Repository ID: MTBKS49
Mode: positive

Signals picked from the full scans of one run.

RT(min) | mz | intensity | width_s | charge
14.80 | 835.435 | 6.3e1 | 7 | -
14.80 | 669.282 | 5.0e1 | 5 | -
14.80 | 805.476 | 4.2e1 | 7 | -
14.81 | 814.514 | 1.1e2 | 11 | -
14.81 | 654.291 | 9.4e1 | 12 | -
14.81 | 383.253 | 6.0e1 | 7 | -
14.82 | 815.431 | 1.6e2 | 3 | -
14.82 | 659.290 | 1.5e2 | 11 | -
14.82 | 685.277 | 1.6e2 | 11 | -
14.82 | 633.403 | 1.6e2 | 14 | 1
14.82 | 585.435 | 6.4e1 | 8 | 1
14.82 | 317.208 | 5.8e1 | 9 | -
14.82 | 828.533 | 5.5e1 | 9 | -
14.82 | 684.264 | 4.9e1 | 6 | -
14.82 | 245.879 | 4.7e1 | 7 | -
14.83 | 270.278 | 1.2e2 | 12 | -
14.83 | 657.284 | 1.1e2 | 12 | -
14.83 | 383.244 | 5.8e1 | 5 | -
14.83 | 784.469 | 5.4e1 | 3 | -
14.85 | 653.273 | 6.8e1 | 11 | -
14.85 | 631.384 | 6.2e1 | 5 | -
14.85 | 655.401 | 4.8e1 | 7 | -
14.85 | 650.401 | 4.4e1 | 6 | -
14.86 | 243.880 | 1.0e2 | 19 | -
14.86 | 691.290 | 5.8e1 | 3 | -
14.87 | 701.278 | 6.2e1 | 7 | -
14.87 | 632.399 | 5.6e1 | 11 | -
14.87 | 317.206 | 4.3e1 | 8 | -
14.87 | 655.276 | 1.8e2 | 6 | -
14.88 | 820.480 | 7.5e1 | 3 | -
14.88 | 143.959 | 7.0e1 | 42 | -
14.88 | 631.391 | 6.0e1 | 6 | -
14.88 | 106.905 | 4.5e1 | 16 | -
14.88 | 647.393 | 4.3e1 | 2 | -
14.89 | 783.455 | 9.7e1 | 6 | -
14.89 | 826.535 | 5.4e1 | 7 | -
14.90 | 783.465 | 1.0e2 | 5 | 1
14.91 | 263.243 | 9.1e1 | 6 | -
14.91 | 608.266 | 8.1e1 | 6 | -
14.91 | 758.554 | 4.9e1 | 6 | -
14.91 | 813.528 | 4.5e1 | 5 | -
14.92 | 748.473 | 9.1e1 | 11 | -
14.92 | 607.288 | 7.4e1 | 11 | -
14.93 | 861.468 | 1.1e2 | 7 | 1
14.93 | 842.533 | 6.8e1 | 6 | -
14.93 | 354.325 | 6.7e1 | 5 | -
14.93 | 634.403 | 6.5e1 | 5 | -
14.93 | 805.488 | 6.2e1 | 8 | 1
14.93 | 975.555 | 5.7e1 | 3 | -
14.93 | 611.257 | 4.4e1 | 5 | -
14.93 | 816.451 | 4.3e1 | 4 | -
14.93 | 842.548 | 6.6e1 | 9 | -
14.93 | 629.463 | 5.6e1 | 8 | -
14.93 | 1410.547 | 5.0e1 | 8 | -
14.94 | 789.504 | 1.0e2 | 6 | 1
14.94 | 673.422 | 8.2e1 | 7 | -
14.94 | 748.461 | 7.7e1 | 5 | 1
14.94 | 651.405 | 6.8e1 | 8 | -
14.94 | 828.521 | 6.4e1 | 14 | -
14.94 | 111.518 | 5.2e1 | 30 | -
14.94 | 763.452 | 4.9e1 | 4 | -
14.94 | 336.317 | 4.8e1 | 5 | -
14.95 | 504.231 | 1.2e2 | 8 | 2
14.95 | 679.183 | 1.0e2 | 6 | 1
14.95 | 675.259 | 5.7e1 | 3 | -
14.95 | 517.356 | 4.4e1 | 9 | -
14.96 | 771.494 | 1.8e2 | 20 | 1
14.96 | 489.348 | 1.1e2 | 17 | -
14.96 | 678.185 | 9.6e1 | 5 | -
14.96 | 933.545 | 9.2e1 | 4 | -
14.96 | 505.231 | 8.6e1 | 7 | 2
14.96 | 691.429 | 8.1e1 | 6 | 1
14.96 | 693.269 | 6.5e1 | 4 | -
14.96 | 514.239 | 6.0e1 | 4 | -
14.97 | 659.234 | 1.7e2 | 11 | -
14.97 | 610.266 | 1.3e2 | 11 | -
14.97 | 530.384 | 1.1e2 | 8 | -
14.97 | 513.242 | 7.1e1 | 11 | -
14.97 | 598.405 | 6.2e1 | 3 | -
14.97 | 335.252 | 5.7e1 | 6 | -
14.97 | 354.331 | 5.6e1 | 9 | -
14.97 | 658.266 | 5.4e1 | 4 | -
14.97 | 1229.525 | 4.6e1 | 6 | -
14.98 | 1279.492 | 9.3e1 | 8 | 1
14.98 | 641.276 | 8.3e1 | 8 | -
14.98 | 1266.513 | 4.6e1 | 8 | -
14.98 | 705.270 | 1.3e2 | 5 | -
14.98 | 738.275 | 6.6e1 | 9 | -
14.98 | 698.253 | 5.4e1 | 3 | -
14.98 | 619.726 | 5.4e1 | 3 | -
14.98 | 758.259 | 4.4e1 | 6 | -
14.99 | 1275.529 | 1.5e2 | 9 | 1
14.99 | 668.253 | 1.0e2 | 12 | -
14.99 | 702.262 | 9.9e1 | 12 | -
14.99 | 742.273 | 9.3e1 | 10 | -
14.99 | 667.258 | 9.0e1 | 5 | -
14.99 | 812.519 | 8.9e1 | 8 | -
14.99 | 1279.472 | 8.2e1 | 6 | 1
14.99 | 649.394 | 4.9e1 | 7 | -
14.99 | 713.278 | 4.4e1 | 4 | -
